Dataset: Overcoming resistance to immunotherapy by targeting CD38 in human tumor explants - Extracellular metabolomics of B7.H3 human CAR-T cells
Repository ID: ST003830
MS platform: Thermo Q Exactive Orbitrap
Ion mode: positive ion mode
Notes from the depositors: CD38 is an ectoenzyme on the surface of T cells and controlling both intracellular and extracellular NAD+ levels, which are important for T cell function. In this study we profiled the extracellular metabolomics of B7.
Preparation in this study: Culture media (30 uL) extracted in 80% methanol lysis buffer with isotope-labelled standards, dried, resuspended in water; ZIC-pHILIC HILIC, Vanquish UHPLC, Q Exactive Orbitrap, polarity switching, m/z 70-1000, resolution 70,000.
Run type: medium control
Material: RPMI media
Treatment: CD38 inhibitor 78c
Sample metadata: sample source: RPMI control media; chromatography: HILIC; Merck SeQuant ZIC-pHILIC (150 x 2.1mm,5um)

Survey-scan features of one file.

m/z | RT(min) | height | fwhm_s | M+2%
154.990 | 0.06 | 1.3e6 | 8 | -
85.076 | 0.20 | 8.8e5 | 6 | -
154.990 | 0.22 | 1.1e6 | 5 | -
207.018 | 0.28 | 4.7e5 | 112 | -
98.071 | 0.34 | 1.1e6 | 5 | -
137.082 | 0.34 | 9.1e5 | 5 | -
140.082 | 0.34 | 8.7e5 | 7 | -
122.071 | 0.34 | 6.5e5 | 7 | -
151.098 | 0.34 | 4.7e5 | 6 | -
136.087 | 0.34 | 4.4e5 | 6 | -
163.098 | 0.34 | 3.6e5 | 7 | -
179.093 | 0.34 | 3.5e5 | 5 | -
85.076 | 0.36 | 1.1e6 | 4 | -
103.087 | 0.36 | 4.6e5 | 6 | -
111.092 | 0.38 | 3.3e5 | 6 | -
154.990 | 0.40 | 5.1e5 | 13 | -
193.002 | 0.40 | 3.3e5 | 95 | -
144.982 | 0.52 | 3.5e5 | 116 | -
85.076 | 0.58 | 1.5e6 | 4 | -
103.087 | 0.58 | 6.4e5 | 5 | -
126.103 | 0.58 | 3.2e5 | 8 | -
154.990 | 0.62 | 3.7e5 | 7 | -
98.071 | 1.06 | 1.2e6 | 7 | -
73.076 | 1.06 | 1.1e6 | 7 | -
154.990 | 1.08 | 3.8e5 | 7 | -
85.076 | 1.10 | 1.1e6 | 5 | -
103.087 | 1.10 | 6.9e5 | 5 | -
211.181 | 1.22 | 4.6e5 | 73 | -
85.076 | 1.24 | 2.0e6 | 4 | -
103.087 | 1.24 | 6.6e5 | 5 | -
125.090 | 1.24 | 3.7e5 | 8 | -
152.093 | 1.28 | 5.0e5 | 103 | -
151.098 | 1.30 | 3.8e5 | 7 | -
126.103 | 1.30 | 3.5e5 | 7 | -
154.990 | 1.38 | 3.9e5 | 7 | -
73.076 | 1.50 | 2.3e6 | 5 | -
98.071 | 1.50 | 1.5e6 | 5 | -
101.071 | 1.50 | 7.4e5 | 5 | -
97.076 | 1.50 | 4.7e5 | 11 | -
89.071 | 1.50 | 3.2e5 | 5 | -
